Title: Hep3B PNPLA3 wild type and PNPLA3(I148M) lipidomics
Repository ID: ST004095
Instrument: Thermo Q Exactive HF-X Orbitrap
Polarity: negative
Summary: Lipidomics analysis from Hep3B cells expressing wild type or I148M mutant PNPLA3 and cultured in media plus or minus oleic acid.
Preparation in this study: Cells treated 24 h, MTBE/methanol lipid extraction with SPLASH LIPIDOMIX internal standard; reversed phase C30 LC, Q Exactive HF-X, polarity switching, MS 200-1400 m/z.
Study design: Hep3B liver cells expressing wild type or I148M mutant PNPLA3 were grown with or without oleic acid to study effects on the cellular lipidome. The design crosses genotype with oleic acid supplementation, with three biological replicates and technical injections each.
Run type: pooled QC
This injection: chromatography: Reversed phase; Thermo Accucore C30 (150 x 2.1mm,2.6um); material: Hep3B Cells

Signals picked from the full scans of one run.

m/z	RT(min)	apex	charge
698.631	17.10	1.4e5	-
778.610	17.10	8.9e4	-
771.640	17.10	7.3e4	-
244.900	17.10	6.7e4	-
1044.856	17.10	4.3e4	-
953.694	17.11	1.3e5	1
774.602	17.11	5.8e4	-
242.994	17.11	5.1e4	-
692.290	17.11	4.4e4	-
302.832	17.11	3.8e4	-
699.496	17.13	4.7e4	-
868.605	17.14	1.3e5	1
847.687	17.14	1.1e5	-
936.593	17.14	4.8e4	-
1021.682	17.14	4.5e4	-
736.584	17.16	7.2e4	-
1224.821	17.16	6.6e4	1
781.607	17.17	8.7e4	-
983.732	17.17	5.5e4	-
1009.748	17.19	1.6e5	1
763.604	17.21	9.5e4	-
696.608	17.22	8.5e4	1
848.695	17.22	4.8e4	-
804.631	17.22	4.2e4	-
668.621	17.24	3.1e5	1
736.612	17.24	1.9e5	1
723.626	17.24	6.2e4	1
888.671	17.25	3.0e5	-
890.670	17.25	9.0e4	1
982.672	17.25	4.2e4	-
872.639	17.27	2.2e5	1
986.608	17.27	5.1e4	-
918.618	17.28	1.4e5	1
509.494	17.30	2.6e5	1
889.674	17.30	1.7e5	-
695.638	17.30	8.7e4	-
990.653	17.30	7.7e4	1
1035.763	17.30	6.9e4	1
801.678	17.30	6.6e4	-
1125.623	17.30	6.4e4	1
778.638	17.30	5.6e4	-
870.704	17.30	4.6e4	-
876.645	17.31	2.3e5	1
1064.658	17.31	1.3e5	1
1029.869	17.31	1.2e5	1
820.646	17.31	9.1e4	1
997.672	17.31	7.6e4	-
973.671	17.31	7.5e4	1
943.653	17.31	7.4e4	-
917.650	17.31	5.4e4	-
867.084	17.31	4.3e4	-
852.391	17.31	4.0e4	-
849.662	17.33	1.4e5	-
1001.842	17.33	1.1e5	1
897.680	17.33	9.2e4	-
859.770	17.33	8.0e4	-
1125.848	17.33	7.1e4	1
1011.641	17.33	5.5e4	1
1674.382	17.33	5.2e4	1
329.233	17.33	4.9e4	-
989.650	17.34	1.3e5	-
911.706	17.34	5.1e4	-
659.455	17.34	4.7e4	-
315.254	17.34	4.1e4	-
277.144	17.34	3.9e4	-
991.902	17.36	2.1e5	1
1063.654	17.36	1.9e5	-
1059.889	17.36	1.6e5	1
1199.628	17.36	6.9e4	1
678.548	17.36	6.3e4	-
944.660	17.36	5.9e4	-
876.685	17.36	5.8e4	-
859.227	17.36	4.4e4	-
964.702	17.36	4.2e4	-
215.128	17.36	3.8e4	-
780.634	17.37	1.8e5	1
712.646	17.37	1.6e5	1
896.676	17.37	1.5e5	-
945.728	17.37	6.5e4	-
582.531	17.37	4.1e4	-
996.670	17.39	2.1e5	-
1131.642	17.39	1.2e5	1
1276.811	17.39	6.8e4	-
1193.610	17.39	4.8e4	1
541.483	17.39	4.0e4	-
741.569	17.39	3.9e4	-
732.613	17.40	1.8e5	1
747.616	17.40	1.7e5	-
1057.637	17.40	8.3e4	1
1761.403	17.40	6.0e4	-
1267.616	17.40	5.1e4	-
1261.597	17.40	5.1e4	-
812.585	17.40	4.8e4	-
1041.659	17.40	4.2e4	-
664.625	17.42	2.5e5	1
670.591	17.43	3.4e5	1
826.633	17.43	2.4e5	1
697.610	17.43	2.2e5	1
634.614	17.43	2.0e5	1
794.597	17.43	8.9e4	1
770.574	17.43	5.9e4	-
212.999	17.43	4.1e4	-
710.627	17.44	1.6e5	1
778.616	17.44	1.3e5	1
668.620	17.44	1.1e5	1
840.650	17.44	5.1e4	-
1378.108	17.49	1.4e5	1
1301.096	17.49	4.6e4	1
810.641	17.49	4.1e4	-
662.610	17.51	6.0e4	-
1290.153	17.51	4.7e4	1
850.670	17.51	4.3e4	-
870.704	17.54	1.8e5	1
764.605	17.54	4.9e4	-
862.654	17.57	5.7e4	-
763.602	17.59	8.1e4	-
938.687	17.61	8.6e4	1
720.590	17.61	5.3e4	-
696.607	17.61	5.2e4	-
249.033	17.61	4.0e4	-
706.636	17.62	3.3e5	1
774.623	17.62	2.7e5	1
852.649	17.64	2.2e5	1
814.635	17.64	1.7e5	1
758.609	17.65	6.5e4	1
784.623	17.67	1.4e5	1
710.622	17.69	2.2e5	1
737.641	17.69	1.4e5	1
674.646	17.69	9.0e4	1
834.628	17.69	8.0e4	1
900.717	17.69	6.0e4	1
704.657	17.70	4.0e4	-
720.614	17.72	2.5e5	1
1085.779	17.72	8.0e4	1
642.597	17.72	5.2e4	-
866.665	17.73	1.2e5	1
985.747	17.75	6.8e4	1
682.636	17.76	1.4e5	1
750.624	17.76	1.4e5	1
864.649	17.76	5.4e4	1
747.615	17.78	1.6e5	-
861.593	17.78	4.6e4	-
1011.764	17.80	3.0e5	1
367.907	17.81	4.3e4	-
787.643	17.81	3.8e4	-
234.929	17.84	9.0e4	-
523.509	17.86	2.1e5	-
204.940	17.86	1.2e5	-
230.931	17.86	8.3e4	-
786.638	17.86	7.0e4	-
595.568	17.86	4.1e4	-
854.664	17.87	2.3e5	1
668.613	17.87	9.9e4	-
588.898	17.87	8.9e4	-
514.893	17.87	8.3e4	-
604.872	17.87	4.5e4	-
747.631	17.89	3.5e5	1
244.985	17.89	1.6e5	-
214.452	17.89	1.5e5	-
1334.241	17.89	9.1e4	-
1336.247	17.89	6.7e4	-
695.976	17.89	6.2e4	-
486.997	17.89	5.5e4	-
302.831	17.89	5.4e4	-
582.880	17.89	5.2e4	-
468.897	17.89	4.7e4	-
249.033	17.89	4.6e4	-
549.525	17.89	4.0e4	-
780.672	17.90	1.5e5	1
202.939	17.90	8.4e4	-
852.650	17.90	7.5e4	-
504.937	17.90	6.3e4	-
206.942	17.90	6.3e4	-
567.536	17.90	5.6e4	-
941.696	17.90	4.9e4	-
372.902	17.90	4.3e4	-
873.707	17.92	2.9e5	1
214.455	17.92	8.6e4	-
1394.919	17.92	4.6e4	-
952.708	17.93	1.2e5	-
682.636	17.95	4.4e4	-
843.593	17.99	1.3e5	-
802.633	18.04	8.1e4	1
896.636	18.07	1.5e5	1
719.586	18.07	1.0e5	-
964.624	18.07	7.2e4	1
1443.931	18.07	4.2e4	-
720.652	18.09	2.2e5	1
788.639	18.09	1.7e5	1
763.604	18.09	1.1e5	-
845.599	18.09	3.9e4	-
738.583	18.10	4.8e4	-
1107.889	18.10	4.2e4	1
708.652	18.12	1.8e5	-
776.639	18.12	1.4e5	-
1039.902	18.12	4.8e4	1
734.667	18.12	4.1e4	-
1343.901	18.13	1.3e5	1
524.513	18.13	8.3e4	1
1470.952	18.15	4.1e4	-
